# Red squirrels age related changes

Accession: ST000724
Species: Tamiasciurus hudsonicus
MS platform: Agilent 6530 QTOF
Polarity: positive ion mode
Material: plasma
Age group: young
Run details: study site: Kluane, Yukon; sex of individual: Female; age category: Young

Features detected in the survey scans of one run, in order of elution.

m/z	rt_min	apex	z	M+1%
663.413	21.71	3.5e3	1	36
297.241	21.71	3.4e3	-	-
366.157	21.71	2.8e3	-	-
580.274	21.71	2.8e3	-	-
176.098	21.71	2.5e3	-	-
371.160	21.71	2.3e3	-	-
278.639	21.72	1.2e4	-	-
293.210	21.72	1.1e4	1	19
237.186	21.72	5.6e3	-	-
369.161	21.72	5.0e3	-	-
401.287	21.72	4.6e3	-	-
367.158	21.72	4.1e3	-	-
509.324	21.73	9.1e3	1	34
466.300	21.73	3.3e3	-	-
487.340	21.74	3.1e3	-	-
101.965	21.74	2.6e3	-	-
506.292	21.74	2.5e3	-	-
232.169	21.74	2.4e3	-	-
517.311	21.74	2.3e3	-	-
307.232	21.74	4.0e3	-	-
211.204	21.74	2.3e3	-	-
476.280	21.75	1.0e4	-	-
389.305	21.75	1.0e4	1	31
239.165	21.75	9.6e3	-	-
371.294	21.75	8.8e3	-	-
140.961	21.75	2.8e3	-	-
373.242	21.75	2.3e3	-	-
835.606	21.75	2.3e3	-	-
186.981	21.76	6.7e3	-	-
261.147	21.76	6.0e3	-	-
337.239	21.76	2.9e3	-	-
145.955	21.77	7.4e3	1	14
167.013	21.77	6.0e3	1	11
372.304	21.77	3.8e3	-	-
403.251	21.77	2.4e3	-	-
494.325	21.78	1.5e4	-	-
322.270	21.78	1.3e4	-	-
346.241	21.78	2.9e3	-	-
249.183	21.78	2.6e3	-	-
283.253	21.78	2.4e3	-	-
266.639	21.78	2.3e3	-	-
99.970	21.79	7.0e3	-	-
116.986	21.79	6.3e3	-	-
332.279	21.79	4.1e3	-	-
287.221	21.79	1.1e4	1	20
297.241	21.79	9.5e3	-	-
304.248	21.79	8.8e3	-	-
140.994	21.79	6.1e3	-	-
318.263	21.79	3.1e3	-	-
305.245	21.80	4.9e3	-	-
427.286	21.80	4.8e3	-	-
351.242	21.80	2.7e3	-	-
357.278	21.81	9.1e3	1	27
449.289	21.81	2.4e3	-	-
489.335	21.81	2.4e3	-	-
415.285	21.82	1.1e4	-	-
445.308	21.82	5.1e3	-	-
369.377	21.82	2.9e3	-	-
447.292	21.82	2.4e3	-	-
293.215	21.83	5.1e3	1	25
297.131	21.83	3.7e3	-	-
579.420	21.83	3.4e3	-	-
467.305	21.83	3.1e3	-	-
369.090	21.83	2.9e3	-	-
230.118	21.83	2.6e3	-	-
564.307	21.84	1.4e4	1	38
402.238	21.84	1.2e4	1	29
245.150	21.84	1.0e4	1	17
307.122	21.84	9.6e3	-	-
140.583	21.84	7.1e3	-	-
271.160	21.84	6.4e3	-	-
461.294	21.84	6.3e3	-	-
523.266	21.84	5.8e3	-	-
326.169	21.84	5.6e3	-	-
480.336	21.84	4.5e3	-	-
303.231	21.84	4.4e3	-	-
475.275	21.84	4.1e3	-	-
443.281	21.84	4.0e3	-	-
161.097	21.84	4.0e3	-	-
394.325	21.84	4.0e3	-	-
290.640	21.84	3.9e3	-	-
264.266	21.84	3.2e3	-	-
677.432	21.84	3.1e3	-	-
80.948	21.84	3.1e3	-	-
295.135	21.84	3.0e3	-	-
430.388	21.84	2.8e3	-	-
355.182	21.84	2.4e3	-	-
424.225	21.84	2.3e3	-	-
298.135	21.84	1.5e4	-	-
394.209	21.84	1.4e4	-	-
474.263	21.84	1.1e4	-	-
506.324	21.84	8.2e3	1	42
307.227	21.84	6.9e3	1	28
581.438	21.84	6.8e3	-	-
300.128	21.84	6.6e3	1	32
559.456	21.84	5.9e3	-	-
528.309	21.84	5.8e3	-	-
271.159	21.84	5.6e3	-	-
318.152	21.84	5.0e3	-	-
201.184	21.84	4.3e3	-	-
